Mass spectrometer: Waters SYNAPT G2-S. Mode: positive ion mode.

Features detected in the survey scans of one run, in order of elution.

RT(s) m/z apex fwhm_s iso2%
326 177.107 9.0e1 4 -
327 211.091 7.6e1 4 -
327 181.927 2.1e2 15 -
327 284.207 1.6e2 4 -
327 124.949 1.6e2 6 -
327 94.958 2.8e2 6 -
327 312.327 1.8e2 16 -
327 225.106 1.4e2 6 -
327 187.092 1.3e2 5 -
327 179.985 8.2e1 4 -
328 268.907 3.1e2 9 -
328 136.925 2.4e2 3 -
328 135.073 1.4e2 6 -
328 215.083 1.1e2 8 -
328 301.075 3.5e2 5 -
328 194.113 3.0e2 5 -
328 161.007 2.6e2 4 -
328 118.079 2.3e2 12 -
328 98.965 1.0e2 6 -
328 209.976 9.9e1 6 -
328 93.966 7.1e1 5 -
330 125.979 3.1e2 3 -
330 171.143 2.5e2 4 -
330 170.972 3.1e2 7 -
330 122.053 2.5e2 7 -
330 230.884 2.5e2 6 -
330 262.133 1.8e2 4 -
330 126.981 1.7e2 6 -
330 131.942 1.0e2 10 -
330 174.122 9.5e1 9 -
331 133.079 1.8e2 6 -
331 155.111 1.0e2 6 -
331 190.929 2.0e2 6 -
331 214.136 1.6e2 3 -
331 114.965 1.6e2 6 -
331 199.144 1.5e2 3 -
331 197.124 1.5e2 6 -
331 140.063 1.3e2 6 -
332 103.949 1.5e2 7 -
333 413.271 2.5e2 11 -
333 127.973 1.9e2 3 -
333 131.944 1.7e2 2 -
333 429.245 1.4e2 6 -
333 92.959 1.3e2 7 -
333 115.002 9.0e1 6 -
333 181.104 7.7e1 3 -
333 131.923 2.0e2 4 -
333 140.996 1.2e2 5 -
333 184.878 1.2e2 3 -
333 99.961 8.9e1 6 -
334 170.090 1.6e2 8 -
334 91.047 1.5e2 6 -
334 203.086 1.8e2 2 -
335 134.935 1.8e2 6 -
335 138.956 1.9e2 2 -
335 229.137 1.2e2 10 -
335 243.082 1.1e2 9 -
335 172.146 5.5e1 4 -
336 136.915 1.3e2 6 -
336 281.098 1.2e2 6 -
336 120.005 1.1e2 3 -
336 172.128 2.4e2 10 -
336 97.985 1.5e2 3 -
336 144.975 1.4e2 6 -
337 182.957 2.3e2 8 -
337 149.016 1.8e2 7 -
337 184.988 1.1e2 4 -
337 156.036 3.5e2 8 -
337 192.940 2.1e2 5 -
337 204.111 1.6e2 3 -
338 219.053 4.2e2 3 -
338 209.921 1.5e2 4 -
338 131.997 1.2e2 3 -
338 151.916 2.9e2 4 -
338 413.276 1.3e2 6 -
339 218.925 1.8e2 4 -
339 284.235 1.4e2 14 -
339 187.121 1.3e2 11 -
339 143.953 8.6e1 5 -
339 126.964 3.3e2 10 -
339 261.126 2.5e2 10 -
339 181.103 2.1e2 3 -
339 98.978 1.3e2 8 -
339 317.051 1.3e2 6 -
339 279.865 8.7e1 12 -
340 157.997 1.3e2 18 -
341 197.124 3.2e2 8 -
341 179.058 1.7e2 6 -
341 184.987 1.7e2 6 -
341 115.959 8.7e1 9 -
342 191.936 3.0e2 8 -
342 125.980 3.0e2 12 -
342 230.887 2.5e2 9 -
342 114.963 1.7e2 4 -
342 182.129 1.4e2 6 -
342 105.027 1.3e2 8 -
342 199.090 1.0e2 7 -
342 152.974 9.1e1 5 -
342 159.963 7.9e1 7 -
342 302.079 7.8e1 6 -
343 131.923 2.3e2 6 -
343 138.966 2.0e2 4 -
343 215.084 1.5e2 4 -
343 429.242 1.4e2 6 -
343 172.972 1.4e2 6 -
343 109.963 1.3e2 9 -
344 130.960 3.1e2 6 -
344 275.047 2.8e2 2 -
344 195.117 2.3e2 7 -
344 194.948 9.5e1 9 -
344 177.943 9.0e1 8 -
344 99.962 1.3e2 13 -
344 122.053 1.2e2 11 -
345 100.950 2.2e2 8 -
345 181.101 2.1e2 3 -
345 245.097 1.9e2 6 -
345 124.949 1.7e2 3 -
345 241.879 1.4e2 6 -
345 101.943 1.0e2 4 -
345 140.997 1.6e2 9 -
345 207.980 1.5e2 2 -
345 163.105 9.8e1 4 -
346 236.936 1.5e2 11 -
346 222.955 9.9e1 9 -
346 141.976 2.6e2 2 -
346 268.911 2.4e2 9 -
347 137.957 3.5e2 9 -
347 413.273 2.3e2 3 -
347 130.000 1.3e2 11 -
347 171.145 4.0e2 2 -
347 197.121 3.0e2 3 -
347 284.293 1.8e2 10 -
347 92.959 1.2e2 11 -
347 142.959 1.9e2 11 -
348 181.930 2.3e2 5 -
349 116.968 3.3e2 3 -
349 166.951 2.0e2 1 -
349 201.103 1.8e2 5 -
349 130.059 7.4e1 2 -
349 215.086 2.5e2 5 -
349 145.029 2.5e2 4 -
349 114.958 2.3e2 17 -
349 173.044 1.8e2 8 -
349 281.097 1.1e2 3 -
349 284.235 1.8e2 5 -
349 144.073 3.7e2 3 -
349 102.005 3.6e2 7 -
349 149.018 2.6e2 3 -
349 100.950 2.1e2 3 -
349 154.975 2.0e2 11 -
349 211.090 1.8e2 6 -
349 141.928 1.3e2 3 -
349 199.144 1.2e2 4 -
350 321.125 2.4e2 5 -
350 97.954 1.7e2 19 -
350 140.960 1.5e2 12 -
350 179.058 1.3e2 12 -
350 177.106 6.2e1 4 -
351 283.173 4.1e2 3 -
351 158.090 3.8e2 11 -
351 103.948 1.9e2 3 -
351 101.943 1.1e2 4 -
351 93.966 1.1e2 4 -
351 131.943 9.2e1 3 -
351 260.936 7.3e1 4 -
351 328.236 2.2e2 3 -
351 209.924 2.0e2 4 -
351 199.175 1.8e2 6 -
351 229.136 1.6e2 9 -
351 136.915 8.2e1 4 -
351 114.084 2.9e2 5 -
351 301.075 2.8e2 15 -
351 167.912 1.6e2 3 -
351 133.079 1.4e2 9 -
351 384.267 8.9e1 6 -
352 194.114 3.9e2 4 -
352 191.936 3.6e2 5 -
352 283.174 2.4e2 2 -
352 111.961 2.0e2 4 -
352 117.928 1.3e2 4 -
352 177.943 1.0e2 8 -
352 208.938 7.6e1 4 -
352 268.907 3.1e2 6 -
352 197.123 2.8e2 3 -
352 156.957 1.2e2 6 -
353 200.139 2.3e2 3 -
353 209.976 1.4e2 4 -
353 222.957 1.2e2 4 -
353 218.925 1.1e2 8 -
353 90.970 1.1e2 11 -
353 100.949 2.9e2 3 -
353 174.143 2.6e2 5 -
353 136.105 1.8e2 5 -
353 152.972 1.1e2 10 -
354 214.913 4.2e2 21 -
354 144.074 3.6e2 3 -
354 204.111 2.2e2 6 -
354 215.088 2.2e2 4 -
354 181.104 2.1e2 2 -
354 279.864 1.8e2 6 -
354 281.100 1.5e2 5 -
355 97.984 2.0e2 7 -
356 131.944 1.8e2 4 -
356 122.054 1.2e2 8 -
356 111.084 1.3e2 6 -
356 102.006 3.7e2 28 -
356 161.089 2.3e2 7 -
356 158.955 1.9e2 3 -
356 184.880 1.7e2 5 -
356 190.931 1.6e2 3 -
356 109.961 1.4e2 3 -
356 149.015 9.2e1 11 -
357 413.273 2.4e2 2 -
357 127.972 2.0e2 4 -
357 215.084 1.6e2 5 -
358 230.889 2.4e2 2 -
358 124.949 1.5e2 12 -
358 100.925 1.4e2 4 -
358 118.079 1.4e2 9 -
358 139.957 1.1e2 4 -
359 284.293 2.1e2 6 -
359 429.246 1.9e2 8 -
359 116.969 2.1e2 8 -
359 127.949 1.5e2 10 -
359 142.956 1.4e2 4 -
359 136.925 1.4e2 7 -
360 124.080 1.5e2 4 -
360 163.032 1.3e2 3 -
360 307.858 1.0e2 5 -
360 195.998 9.3e1 9 -
360 230.886 3.2e2 19 -
360 141.976 2.6e2 3 -
360 201.882 2.0e2 7 -
360 117.928 1.2e2 9 -
360 93.966 1.1e2 5 -
361 236.936 2.1e2 7 -
361 413.268 1.7e2 4 -
361 144.975 1.6e2 5 -
361 143.953 1.3e2 4 -
361 192.140 1.2e2 4 -
362 100.949 2.7e2 17 -
362 284.236 2.1e2 7 -
362 170.973 1.8e2 9 -
362 196.906 1.0e2 3 -
362 138.984 1.8e2 5 -
362 99.962 1.5e2 2 -
362 182.185 1.3e2 4 -
363 170.089 2.5e2 4 -
363 199.145 1.6e2 4 -
363 154.974 1.4e2 3 -
363 126.964 2.9e2 14 -
363 137.957 2.6e2 4 -
363 138.966 2.5e2 4 -
363 174.144 7.2e1 3 -
364 231.118 3.2e2 6 -
364 141.929 1.8e2 7 -
364 130.002 1.7e2 5 -
364 134.935 1.3e2 3 -
364 112.960 1.3e2 8 -
364 367.267 9.4e1 5 -
364 177.122 1.7e2 5 -
364 167.911 1.5e2 9 -
364 243.115 1.3e2 3 -
365 166.953 2.1e2 8 -
365 214.137 1.8e2 13 -
365 181.103 1.5e2 4 -
365 156.955 1.3e2 10 -
365 135.073 1.2e2 7 -
365 192.944 3.2e2 8 -
365 229.100 2.1e2 6 -
365 261.128 1.8e2 6 -
365 158.956 1.8e2 5 -
365 211.089 1.4e2 9 -
365 183.108 3.4e2 7 -
365 312.326 2.0e2 14 -
365 229.103 1.4e2 5 -
365 209.975 1.3e2 7 -
365 136.914 1.3e2 4 -
366 161.007 2.3e2 11 -
366 142.955 2.1e2 4 -
366 222.124 8.2e1 5 -
368 125.979 3.1e2 13 -
368 105.026 1.4e2 7 -
368 233.077 9.1e1 4 -
368 194.114 3.7e2 9 -
368 144.074 2.2e2 11 -
368 116.970 2.0e2 5 -
368 199.175 1.9e2 5 -
368 131.944 1.0e2 6 -
368 187.120 9.8e1 6 -
369 89.932 3.2e2 6 -
369 429.248 1.7e2 8 -
369 98.978 1.2e2 8 -
369 217.096 1.8e2 4 -
369 109.962 1.2e2 14 -
370 182.130 2.0e2 8 -
370 144.986 1.6e2 6 -
370 281.097 1.5e2 2 -
371 94.958 2.2e2 9 -
371 413.266 9.8e1 5 -
371 195.083 9.4e1 4 -
371 261.906 7.9e1 4 -
371 156.036 3.8e2 9 -
371 170.971 2.2e2 4 -
371 133.080 2.0e2 5 -
371 161.090 1.4e2 3 -
372 372.261 2.8e2 5 -
372 181.102 2.2e2 4 -
372 118.079 1.6e2 9 -
372 218.924 1.5e2 4 -
372 302.076 1.4e2 2 -
372 227.087 1.0e2 4 -
372 140.988 8.3e1 4 -
372 142.959 3.9e2 5 -
372 268.907 3.5e2 6 -
372 137.035 1.5e2 4 -
372 293.109 1.4e2 4 -
372 124.081 9.5e1 7 -
373 158.090 4.2e2 3 -
373 201.104 2.7e2 4 -
373 158.955 1.6e2 4 -
373 239.084 6.7e1 4 -
373 182.956 3.3e2 10 -
373 236.934 2.3e2 5 -
373 145.028 1.8e2 6 -
373 247.892 1.7e2 4 -
374 219.052 3.1e2 4 -
374 170.974 2.9e2 4 -
374 284.294 2.3e2 5 -
374 131.923 1.9e2 6 -
374 177.122 1.9e2 5 -
374 197.125 1.8e2 3 -
374 172.127 1.6e2 18 -
374 97.984 1.4e2 2 -
374 245.893 1.2e2 5 -
374 214.915 4.1e2 6 -
374 229.100 2.5e2 4 -
374 144.986 1.2e2 3 -
374 413.275 2.5e2 4 -
374 174.143 2.0e2 10 -
374 101.942 1.0e2 6 -
374 55.926 8.7e1 3 -
375 168.949 1.6e2 5 -
375 140.954 9.3e1 2 -
375 95.966 1.8e2 9 -
376 181.928 2.8e2 10 -
376 94.959 1.8e2 3 -
376 246.862 1.0e2 7 -
376 284.236 2.4e2 7 -
376 174.122 1.8e2 2 -
376 363.164 1.7e2 8 -
376 133.058 1.5e2 3 -
376 110.001 1.2e2 8 -
376 136.916 6.5e1 9 -
377 261.127 2.0e2 5 -
377 154.976 1.8e2 6 -
377 423.227 1.2e2 3 -
377 90.970 9.4e1 4 -
377 184.989 7.2e1 3 -
377 149.017 3.0e2 9 -
377 140.958 1.2e2 8 -
378 156.035 3.0e2 10 -
378 312.327 2.1e2 2 -
378 144.977 1.3e2 10 -
378 114.956 1.1e2 7 -
378 182.128 1.2e2 7 -
379 192.941 3.2e2 8 -
379 429.244 2.4e2 8 -
379 246.133 1.2e2 4 -
381 177.124 1.9e2 12 -
381 130.059 1.2e2 4 -
381 143.952 1.2e2 6 -
381 150.120 9.7e1 9 -
382 284.294 2.8e2 6 -
382 144.074 1.7e2 6 -
382 222.953 9.6e1 5 -
382 301.070 2.6e2 7 -
382 184.878 1.7e2 5 -
382 126.981 1.3e2 14 -
382 157.997 1.1e2 3 -
383 208.940 2.8e2 3 -
383 204.112 2.2e2 8 -
383 275.077 1.4e2 7 -
383 232.121 1.3e2 4 -
383 384.268 9.9e1 5 -
384 137.958 2.6e2 12 -
384 236.937 1.5e2 8 -
384 139.957 1.2e2 9 -
384 104.002 4.0e2 4 -
384 245.133 3.4e2 12 -
384 138.965 2.2e2 4 -
384 209.925 2.2e2 9 -
384 229.138 2.0e2 11 -
384 312.324 1.9e2 4 -
384 97.954 1.4e2 7 -
384 98.963 1.2e2 8 -
385 216.125 2.5e2 5 -
385 229.102 2.5e2 9 -
385 262.856 1.3e2 9 -
385 177.943 1.2e2 12 -
